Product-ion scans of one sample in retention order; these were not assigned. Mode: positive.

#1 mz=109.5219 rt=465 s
69.0452 50
72.9374 55
77.9992 141
86.0068 34
87.0044 999
90.9481 22
96.0096 125
98.0138 64
99.0139 23

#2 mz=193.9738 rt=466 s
58.0658 279
107.0493 196
135.0440 999

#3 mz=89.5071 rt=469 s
61.0293 88
63.9339 44
72.0452 93
72.0813 999

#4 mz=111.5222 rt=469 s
56.9656 103
71.9079 103
77.0133 57
88.0046 999
89.0023 465
90.1139 69
97.0100 483
98.0075 140

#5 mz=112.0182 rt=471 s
56.0504 21
56.9656 34
59.9310 22
70.0658 69
77.0132 60
79.9972 23
84.0811 21
88.0047 111
89.0023 999
94.0661 21
95.0245 27
97.0099 22
98.0076 691
100.0119 25
101.0117 32
107.0126 37
112.0182 318

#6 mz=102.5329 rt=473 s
56.9655 999
70.0130 87
79.0183 390
88.0236 233

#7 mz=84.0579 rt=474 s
56.0502 784
67.0548 34
84.0559 999

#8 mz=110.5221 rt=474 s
56.9654 41
69.0453 97
70.0400 21
70.0657 43
72.9376 68
77.9992 134
78.9992 51
83.0607 33
87.0044 999
88.0046 767
90.9481 40
96.0096 124
97.0098 453
99.0137 90
106.0150 33

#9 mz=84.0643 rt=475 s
56.0502 999
67.0550 49
80.0338 33

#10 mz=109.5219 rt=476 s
69.0453 72
72.9377 41
74.9981 33
77.9993 114
86.0070 32
87.0044 999
90.9482 28
93.0451 25
96.0097 105
98.0139 92

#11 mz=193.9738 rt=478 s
58.0658 232
107.0493 162
135.0440 999
152.9467 35
176.0702 44

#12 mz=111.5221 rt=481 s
56.9655 66
64.9320 35
64.9365 36
88.0045 999
89.0022 504
97.0099 850
98.0074 339
106.0151 44

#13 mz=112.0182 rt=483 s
70.0655 23
77.0132 23
79.9970 60
84.0813 25
88.0044 32
89.0023 999
98.0075 574
100.0132 29
101.0117 29
107.0128 21
112.0182 323

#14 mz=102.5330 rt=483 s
56.9654 999
70.0131 89
79.0183 444
88.0236 277

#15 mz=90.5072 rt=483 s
54.2232 57
55.7358 58
71.4686 94
72.0813 999
78.1282 60
82.8982 51

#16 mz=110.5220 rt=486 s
56.9655 33
69.0453 101
70.0405 30
70.0656 33
72.9375 61
77.9992 98
78.9993 36
83.0608 42
87.0044 792
88.0046 999
93.0449 32
96.0096 105
97.0098 511
99.0139 70

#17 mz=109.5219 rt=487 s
69.0453 83
72.9375 59
74.9981 39
77.9992 131
86.0068 34
87.0044 999
89.0088 25
90.9481 35
93.0450 30
96.0097 128
98.0139 156

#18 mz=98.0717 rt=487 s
56.9655 178
57.0454 46
70.0657 34
98.0716 999

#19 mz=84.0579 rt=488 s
56.0502 657
67.0548 31
82.0653 32
84.0559 999

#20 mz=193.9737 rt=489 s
58.0658 280
107.0493 208
135.0440 999

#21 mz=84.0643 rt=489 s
52.0199 36
56.0502 999
68.9862 37

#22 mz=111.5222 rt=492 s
56.9655 23
70.0657 25
78.9992 37
88.0046 999
89.0022 418
97.0098 581
98.0075 259
100.0118 24
106.0153 44

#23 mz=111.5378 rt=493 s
55.0549 29
56.9655 35
69.8863 246
88.0046 999
89.0023 767
97.0098 608
98.0075 445
101.0121 27
106.0151 39

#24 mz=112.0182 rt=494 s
59.9309 22
70.0658 49
88.0046 55
89.0023 999
95.0243 26
97.0097 42
98.0076 619
100.0130 24
101.0115 55
107.0126 53
112.0181 329

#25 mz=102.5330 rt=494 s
56.9655 999
67.8923 23
70.0130 114
71.9364 49
74.0972 31
79.0184 351
88.0233 183

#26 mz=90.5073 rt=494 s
70.0757 55
72.0813 999

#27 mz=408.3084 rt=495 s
81.0189 999
94.0267 330
108.0428 63
136.0731 63
150.0886 57
178.1202 113
190.1982 55
206.1512 74
221.1750 270
236.1611 124
250.1770 960
266.1727 349
359.2351 54

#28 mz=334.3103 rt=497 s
55.0549 130
67.0548 721
69.0704 192
79.0548 149
81.0703 999
83.0860 171
93.0703 183
95.0858 853
97.1018 50
105.0699 67
107.0856 165
109.1014 438
121.1012 151
123.1166 174
135.1166 209
149.1325 121
317.2832 666
334.3080 507

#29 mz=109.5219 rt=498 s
67.0549 33
68.0501 20
69.0453 150
72.9378 42
74.9980 53
77.9992 151
83.0609 32
86.0068 30
87.0044 999
93.0451 45
96.0096 98
98.0138 206

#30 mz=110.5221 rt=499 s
57.9354 22
69.0453 85
70.0406 24
70.0657 29
72.9377 39
77.9991 47
78.9992 69
83.0608 20
87.0044 409
88.0046 999
93.0453 29
96.0097 43
97.0099 556
98.9618 25
99.0138 32
100.0143 24
106.0151 30

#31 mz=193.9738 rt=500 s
58.0658 277
107.0494 162
135.0440 999
176.0704 33

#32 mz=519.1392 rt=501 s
73.0474 314
91.0578 590
114.0735 170
149.0447 288
167.0555 458
190.0715 56
223.0633 27
225.0425 127
239.0947 98
265.0192 20
266.9990 208
281.0508 160
283.0302 239
299.0612 999
322.0769 64
344.9751 255
359.0289 80
415.0352 159

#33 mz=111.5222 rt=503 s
57.9356 20
70.0294 23
70.0657 38
78.9992 28
79.9972 27
88.0046 999
89.0023 630
97.0098 710
98.0076 350
100.0138 78
106.0153 25

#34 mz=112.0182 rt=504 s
79.9972 51
88.0048 90
89.0024 999
97.0099 49
98.0076 592
100.0144 38
101.0116 55
107.0130 47
112.0181 319

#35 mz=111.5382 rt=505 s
56.9653 22
57.9356 34
70.0657 41
78.9992 35
88.0047 999
89.0023 782
97.0099 423
98.0076 429
100.0138 89

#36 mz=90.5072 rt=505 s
58.9607 31
65.0393 48
70.0655 45
72.0813 999

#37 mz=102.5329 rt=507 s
56.9655 999
57.0705 24
58.0659 32
59.0611 41
60.0451 33
70.0133 79
74.0607 24
74.0970 27
79.0184 316
85.0289 20
88.0234 141

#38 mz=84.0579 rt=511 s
56.0502 689
84.0560 999

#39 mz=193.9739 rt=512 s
58.0658 276
107.0493 157
135.0440 999
176.0700 25

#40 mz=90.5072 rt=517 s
70.0657 72
72.0813 999
73.1028 33

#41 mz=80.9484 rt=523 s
52.9766 57
54.0345 999
73.0465 55
79.0549 142
80.9483 525

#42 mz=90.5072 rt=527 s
70.0656 56
72.0448 60
72.0813 999
73.0521 41

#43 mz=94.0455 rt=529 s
53.0394 58
62.0243 65
71.0297 999
73.9864 52
80.0349 240
94.0455 229

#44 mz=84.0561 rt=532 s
56.0502 506
57.0535 257
67.0547 23
84.0560 999

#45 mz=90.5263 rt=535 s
61.0326 46
72.0813 999

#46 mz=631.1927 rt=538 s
73.0473 421
91.0577 999
114.0738 242
223.0631 153
225.0419 283
226.0429 186
227.0397 165
287.0071 220
299.0615 140
301.0589 183
355.0694 162
356.0684 311
357.0670 250
358.0669 383
372.1005 216
373.0956 204
374.0988 201
432.0892 140

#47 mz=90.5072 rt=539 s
55.0549 37
72.0448 43
72.0813 999

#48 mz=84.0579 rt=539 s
56.0502 562
57.0535 310
67.0550 32
84.0560 999

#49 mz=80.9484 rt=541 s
53.0393 38
54.0345 999
72.0292 42
79.0547 193
80.9483 224

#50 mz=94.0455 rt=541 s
71.0296 999
80.0347 115

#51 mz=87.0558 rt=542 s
59.0610 183
70.0657 999
87.0556 250

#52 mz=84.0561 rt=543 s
56.0502 615
57.0535 565
67.0548 19
72.9088 20
74.0586 20
84.0560 999

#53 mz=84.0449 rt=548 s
56.0502 334
57.0535 305
67.0298 9
71.0310 39
84.0448 999

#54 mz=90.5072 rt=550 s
70.0657 50
72.0449 52
72.0813 999

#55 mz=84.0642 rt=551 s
56.0502 765
57.0535 999
70.0868 129
84.0642 747

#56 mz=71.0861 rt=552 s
54.0345 999
55.5064 90
57.1606 94
60.6824 82
68.6218 91

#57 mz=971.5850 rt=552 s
203.1429 92
219.1739 336
301.1772 178
369.2027 331
413.2263 91
443.2415 60
459.2359 101
677.3842 130
694.3682 84
733.4229 122
734.4406 91
895.5322 59
897.5090 59
915.5196 69
923.5618 90
938.5864 960
953.5727 60
971.5836 999

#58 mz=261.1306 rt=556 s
65.0617 23
96.0342 22
126.8709 25
138.1022 38
257.9540 26
261.1307 999

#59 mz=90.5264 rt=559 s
55.0550 45
72.0449 46
72.0813 999
85.0392 34

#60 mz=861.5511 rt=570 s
83.0496 210
107.0494 660
147.0805 146
149.0597 199
159.0802 63
163.1116 999
203.1431 35
205.1225 33
219.1738 115
415.1742 365
471.2375 247
527.3009 240
563.2261 102
581.2382 73
619.2870 75
675.3487 63
731.4158 47
861.5504 150

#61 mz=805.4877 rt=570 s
83.0496 250
107.0493 787
121.0649 36
147.0804 175
149.0595 193
159.0802 52
163.1115 999
205.1221 50
219.1742 58
267.1227 27
415.1742 392
471.2370 263
527.2996 231
563.2275 90
581.2366 25
619.2896 54
675.3474 34
731.4175 27

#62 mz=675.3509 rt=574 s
70.0435 44
83.0498 44
91.0545 38
107.0494 410
119.0493 26
147.0803 251
149.0596 100
163.1116 999
205.1219 54
208.1332 30
513.2479 31
675.3508 217

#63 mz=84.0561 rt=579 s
56.0502 517
57.0535 999
84.0562 564

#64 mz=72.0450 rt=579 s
53.0393 54
54.0346 43
55.0185 72
55.0549 999
56.0501 62
57.0580 297
70.0655 21
72.0449 418

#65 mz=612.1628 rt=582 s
73.0473 214
91.0577 459
114.0733 136
167.0557 52
223.0632 399
225.0425 855
227.0218 178
266.9981 134
268.9776 106
281.0496 130
283.0295 229
285.0092 270
297.0816 265
299.0609 999
322.0763 52
355.0692 579
371.1013 87
373.0786 57

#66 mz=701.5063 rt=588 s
96.0333 15
302.1719 22
311.9707 17
320.1821 30
347.1925 36
348.1748 18
375.1875 131
376.1722 84
431.2535 63
459.3181 228
460.2995 22
487.3136 25
488.3002 29
589.3863 29
701.5061 999

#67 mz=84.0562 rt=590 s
56.0502 552
57.0535 999
67.0296 23
84.0562 534

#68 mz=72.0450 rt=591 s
53.0393 35
54.0345 44
55.0185 98
55.0549 999
56.0502 66
57.0579 359
70.0656 33
72.0449 476

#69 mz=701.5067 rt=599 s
50.0272 17
69.9278 19
70.9592 72
299.7604 17
313.1864 20
319.1239 27
320.1804 22
375.1884 106
431.2504 28
432.2344 21
448.0586 24
459.3169 132
460.3033 32
477.2603 19
487.3083 25
548.4340 19
589.3813 39
701.5046 999

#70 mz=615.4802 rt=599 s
96.0560 27
177.0881 999
193.1194 467
209.1513 39
283.8585 20
309.2031 117
337.2328 145
423.0337 21
469.3490 185
478.2402 21
497.3777 43

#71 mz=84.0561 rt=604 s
56.0502 556
57.0535 999
67.0296 47
67.0547 33
84.0562 648

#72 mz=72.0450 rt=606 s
53.0393 50
54.0345 29
55.0186 90
55.0549 999
56.0502 70
57.0580 373
70.0657 47
72.0449 391

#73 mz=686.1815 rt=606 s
73.0473 320
91.0577 658
114.0735 212
223.0633 455
225.0426 890
227.0219 209
266.9977 193
268.9774 152
281.0504 146
283.0297 270
285.0094 396
297.0824 222
299.0609 794
355.0692 999
359.0273 108
371.1004 337
373.0796 63
429.0886 247

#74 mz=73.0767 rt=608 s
56.0502 559
56.0582 77
58.0613 17
73.0765 999

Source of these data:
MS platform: Q Exactive Plus
Method: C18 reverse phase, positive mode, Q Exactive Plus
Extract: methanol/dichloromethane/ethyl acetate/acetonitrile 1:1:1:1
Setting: city: Oklahoma City
State: OK
Material: backyard soil
Data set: Universtiy of Oklahoma USA soils 2019
Repository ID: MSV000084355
